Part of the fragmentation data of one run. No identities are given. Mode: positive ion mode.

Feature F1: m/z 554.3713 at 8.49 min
554.374	100
552.365	5
453.365	8
447.293	8
313.273	5

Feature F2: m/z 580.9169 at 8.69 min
579.349	86
505.323	71
455.378	57
389.249	100
119.087	59

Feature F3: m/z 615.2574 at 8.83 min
613.420	15
612.917	29
612.415	32
540.247	27
539.243	100
492.379	10
491.371	28
229.145	7
155.106	7
109.100	14

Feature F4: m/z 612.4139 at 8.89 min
612.414	100
609.395	2
609.328	3
539.233	2
505.341	2
447.299	4
389.252	3

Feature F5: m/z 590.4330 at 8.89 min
587.552	14
587.413	14
534.253	22
533.257	100
492.263	13
489.360	11
461.238	14
175.133	12
157.123	15
117.091	19

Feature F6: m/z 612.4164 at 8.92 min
612.414	100
610.265	2
609.349	2
609.306	2
505.337	4
447.283	3
389.257	3
331.205	2
175.132	2
117.094	2

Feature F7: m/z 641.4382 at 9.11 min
641.436	100
638.281	2
563.377	3
545.379	2
521.421	2
505.330	3
447.294	2
389.251	3
331.208	2
157.105	3

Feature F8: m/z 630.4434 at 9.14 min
607.293	29
576.272	9
575.270	100
563.377	6
547.268	17
505.338	11
475.221	6
447.299	14
389.253	13
117.091	6

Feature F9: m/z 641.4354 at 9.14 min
641.436	100
638.300	8
578.276	2
563.371	2
505.340	2
447.296	5
389.249	2
255.160	1
233.173	1
117.092	3

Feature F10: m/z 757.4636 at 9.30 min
614.450	13
613.446	26
278.184	5
277.180	25
249.184	5
185.077	4
184.074	100
137.060	6

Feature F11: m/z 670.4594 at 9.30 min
670.455	100
667.449	5
667.407	4
576.498	3
575.504	6
573.490	8
563.380	4
543.401	2
505.339	3
447.289	3

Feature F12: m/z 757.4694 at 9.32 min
614.453	12
613.449	27
278.185	5
277.180	29
249.186	6
231.175	5
184.074	100
137.060	9

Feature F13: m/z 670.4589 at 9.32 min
670.457	100
667.412	3
575.502	4
573.495	5
563.375	2
505.336	4
447.297	3
389.248	4
186.125	2
117.092	3

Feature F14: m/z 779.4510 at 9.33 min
779.447	16
654.445	5
653.441	17
184.074	100

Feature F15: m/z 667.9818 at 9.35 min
575.500	35
573.504	44
505.343	58
448.295	39
447.297	98
389.255	100
287.061	50
175.136	41
157.104	43
117.092	43

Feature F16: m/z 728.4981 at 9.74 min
728.498	100
603.528	6
602.524	24
601.519	66
600.506	15
599.504	33
587.502	6
552.499	7
261.223	6
183.042	10

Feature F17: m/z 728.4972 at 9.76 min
728.498	100
603.529	6
602.526	19
601.520	64
600.507	12
599.503	25
587.503	5
341.307	6
337.105	21
183.042	8

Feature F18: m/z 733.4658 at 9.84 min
609.488	22
590.451	41
589.450	92
588.513	15
587.505	25
278.185	19
277.180	100
184.075	14
148.998	28
137.060	26

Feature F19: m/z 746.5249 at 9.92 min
623.498	27
603.536	32
602.523	31
601.519	44
575.505	47
551.502	21
447.293	21
195.002	100
184.073	41
148.998	72

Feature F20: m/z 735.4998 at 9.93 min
735.495	29
609.483	25
589.447	22
572.527	40
555.521	30
554.517	100
536.506	20
300.291	20
282.278	46
148.998	38

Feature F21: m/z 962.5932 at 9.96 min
962.593	100
959.571	1
799.551	2
684.357	2
683.365	7
682.346	2
681.346	7
337.275	2
336.267	1
335.261	1

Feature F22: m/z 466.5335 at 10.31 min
466.537	100
464.520	5

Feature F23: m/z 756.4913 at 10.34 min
756.491	100
627.529	10
576.513	16
575.505	90
574.489	9
573.486	18
337.167	35
313.274	13
263.239	8
184.074	51

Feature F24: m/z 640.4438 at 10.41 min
640.446	100
517.370	2
429.290	2

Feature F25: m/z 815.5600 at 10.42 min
815.560	100
745.469	5
591.499	12
575.507	11
505.334	6
447.295	6
313.277	6
184.070	12
175.133	6
118.086	6

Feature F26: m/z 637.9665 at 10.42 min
115.112	100

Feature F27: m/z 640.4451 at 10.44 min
640.446	100
487.318	2
311.290	1
173.153	4
115.113	2

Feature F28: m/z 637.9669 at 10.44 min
311.222	39
173.152	100
117.091	41

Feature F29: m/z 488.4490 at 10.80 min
488.445	39
138.093	36
122.067	14
121.065	100
103.056	5

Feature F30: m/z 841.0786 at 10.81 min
707.456	70
649.423	69
599.503	41
591.372	45
575.505	44
533.326	75
475.292	83
417.245	50
337.272	100
87.045	71

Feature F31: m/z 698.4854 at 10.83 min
698.487	12
576.507	27
575.505	100
573.488	10
337.274	5
313.275	10
263.237	6
239.238	7
183.042	9

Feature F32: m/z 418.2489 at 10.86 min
416.364	36
191.107	19
177.091	7
152.080	12
151.075	100
150.068	19

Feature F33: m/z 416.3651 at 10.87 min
416.365	20
191.107	18
177.091	7
152.081	14
151.076	100
150.068	16

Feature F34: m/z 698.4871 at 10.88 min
698.487	17
576.508	30
575.504	100
573.489	10
337.274	5
313.274	10
263.237	7
239.238	7
183.042	8
95.086	4

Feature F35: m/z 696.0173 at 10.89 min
676.658	6
575.503	100
574.490	8
573.490	24
313.274	11
263.238	10
239.238	6
183.041	11
109.100	6
95.087	6

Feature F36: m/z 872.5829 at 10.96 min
872.576	100
870.597	3
765.501	5
707.457	6
649.405	5
591.372	6
533.324	5
475.290	7
417.248	7
87.044	5

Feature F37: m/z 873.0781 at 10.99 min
873.079	100
870.591	4
870.116	4
765.506	6
707.452	5
649.421	5
591.370	6
533.329	4
417.249	4
200.123	3

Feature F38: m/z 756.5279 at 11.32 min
756.527	100
576.512	8
575.506	41
573.490	16
339.164	12
338.173	8
337.165	30
335.153	7
189.005	6
183.041	6

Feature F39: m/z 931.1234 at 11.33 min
931.122	100
928.648	4
928.150	3
765.502	5
707.456	5
649.414	4
591.378	3
533.323	6
475.292	5
417.243	3

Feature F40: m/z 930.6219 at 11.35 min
930.619	100
881.587	5
765.487	5
707.462	6
649.417	8
591.371	5
533.328	5
475.294	4
417.246	5
203.127	4

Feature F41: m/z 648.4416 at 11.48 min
648.442	100
533.335	4
505.337	4
496.330	4
475.282	3
467.319	3
438.798	4
389.249	3
338.106	6
337.106	48

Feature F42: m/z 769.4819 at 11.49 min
769.475	100
767.457	6
600.506	5
599.505	12
490.239	4
489.233	10
467.253	9
337.274	4
325.214	11
170.982	4

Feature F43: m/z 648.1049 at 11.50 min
648.106	100
646.438	3
632.424	5
621.414	3
563.373	5
505.338	5
447.296	5
409.261	4
338.109	13
337.102	38

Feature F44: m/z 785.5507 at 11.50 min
785.551	100
661.428	16
601.516	11
600.505	32
599.503	68
575.504	15
339.163	20
338.168	10
337.160	14
184.074	45

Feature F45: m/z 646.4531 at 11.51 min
632.425	49
380.249	39
337.102	100

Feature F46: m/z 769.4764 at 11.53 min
769.477	100
601.481	3
600.511	5
599.504	13
575.503	3
489.237	15
467.253	12
337.279	7
325.209	18
170.979	4

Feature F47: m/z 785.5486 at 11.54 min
785.548	100
661.429	13
601.517	10
600.511	21
599.505	58
575.504	12
339.164	14
338.175	8
337.169	14
184.075	21

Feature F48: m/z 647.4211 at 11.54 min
647.422	100
632.427	8
591.372	7
481.308	8
467.314	16
438.284	9
359.205	7
338.113	8
337.105	58
331.217	6

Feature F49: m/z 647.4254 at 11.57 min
647.428	78
475.291	10
389.247	8
351.236	9
338.109	17
337.103	100

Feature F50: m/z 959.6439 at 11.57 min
959.640	100
957.669	6
957.161	6
939.616	8
765.480	5
707.452	8
649.415	7
591.371	5
475.283	5
117.089	6

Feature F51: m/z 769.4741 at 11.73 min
769.477	100
767.461	3
600.506	2
599.500	5
490.239	3
489.239	10
467.255	7
325.212	9
195.003	2
170.975	3

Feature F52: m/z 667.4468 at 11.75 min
667.450	100
651.764	6
651.419	4
533.332	4
481.296	3
475.291	5
452.291	4
447.297	4
380.249	4
351.229	3

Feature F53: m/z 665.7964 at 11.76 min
663.464	59
651.779	65
651.444	100
496.346	57
438.793	62
438.288	91
394.242	61
380.252	85
365.224	72
351.223	71

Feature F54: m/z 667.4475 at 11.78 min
667.450	100
651.435	3
649.420	4
621.424	4
563.374	4
496.830	4
467.316	5
447.291	4
380.250	3
371.243	4

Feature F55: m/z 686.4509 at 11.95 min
686.451	100
684.435	4
672.113	4
671.119	5
649.405	4
591.382	5
481.802	5
481.311	5
475.291	5
157.121	4

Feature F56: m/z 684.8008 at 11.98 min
671.113	100
670.778	83
510.323	72
496.320	63
481.315	71
475.292	64
385.237	69

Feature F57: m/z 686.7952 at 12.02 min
686.797	100
671.113	7
670.779	5
615.505	4
591.367	5
481.313	5
475.287	4
452.287	5
417.239	5
394.246	5

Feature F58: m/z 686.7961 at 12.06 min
686.800	100
505.334	5
496.337	4
447.292	4
380.254	5
233.181	4
117.091	4

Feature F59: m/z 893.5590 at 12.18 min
893.557	36
616.260	10
615.257	24
583.230	5
541.245	7
540.244	37
539.243	100

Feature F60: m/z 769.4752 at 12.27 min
769.476	100
767.472	3
491.259	2
490.243	4
489.236	15
467.255	8
433.214	2
326.215	3
325.214	13
170.981	4

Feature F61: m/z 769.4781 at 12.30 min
769.473	100
767.478	3
491.255	2
490.237	3
489.236	14
468.259	4
467.256	10
325.215	15
170.980	6

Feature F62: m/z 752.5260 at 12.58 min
752.527	28
750.504	17
749.504	46
626.524	18
625.519	43
623.498	32
603.531	21
601.519	14
467.250	17
148.998	100

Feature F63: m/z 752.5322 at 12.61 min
752.529	27
750.507	18
749.504	51
626.517	18
625.517	48
624.507	13
623.499	27
603.534	18
601.515	17
148.997	100

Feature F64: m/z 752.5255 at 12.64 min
752.528	28
750.510	24
749.505	39
626.518	16
625.519	47
623.500	33
604.541	9
603.533	21
601.513	14
148.998	100

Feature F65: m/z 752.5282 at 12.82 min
752.527	26
750.512	15
749.505	36
626.520	22
625.517	48
623.501	23
603.536	22
601.520	11
467.252	11
148.998	100

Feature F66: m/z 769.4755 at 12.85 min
769.475	100
767.432	2
766.505	2
490.239	4
489.232	11
467.254	7
327.229	2
326.213	2
325.214	7
170.978	2

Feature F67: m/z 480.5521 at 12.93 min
480.552	100
478.532	3

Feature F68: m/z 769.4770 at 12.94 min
769.475	100
767.491	4
767.460	3
490.235	3
489.234	13
468.261	4
467.249	10
325.210	13
195.006	4
170.981	3

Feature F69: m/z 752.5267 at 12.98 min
752.526	31
750.508	19
749.503	34
626.523	22
625.515	55
623.498	28
603.537	19
601.520	14
467.258	11
148.998	100

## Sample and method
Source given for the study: food metagenome
Acquired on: maXis
Preparation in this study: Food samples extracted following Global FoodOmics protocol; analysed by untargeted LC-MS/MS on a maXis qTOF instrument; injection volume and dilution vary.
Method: dilution 1x
Material: raw green onion
Study: GFOP - subsets - Qemistree
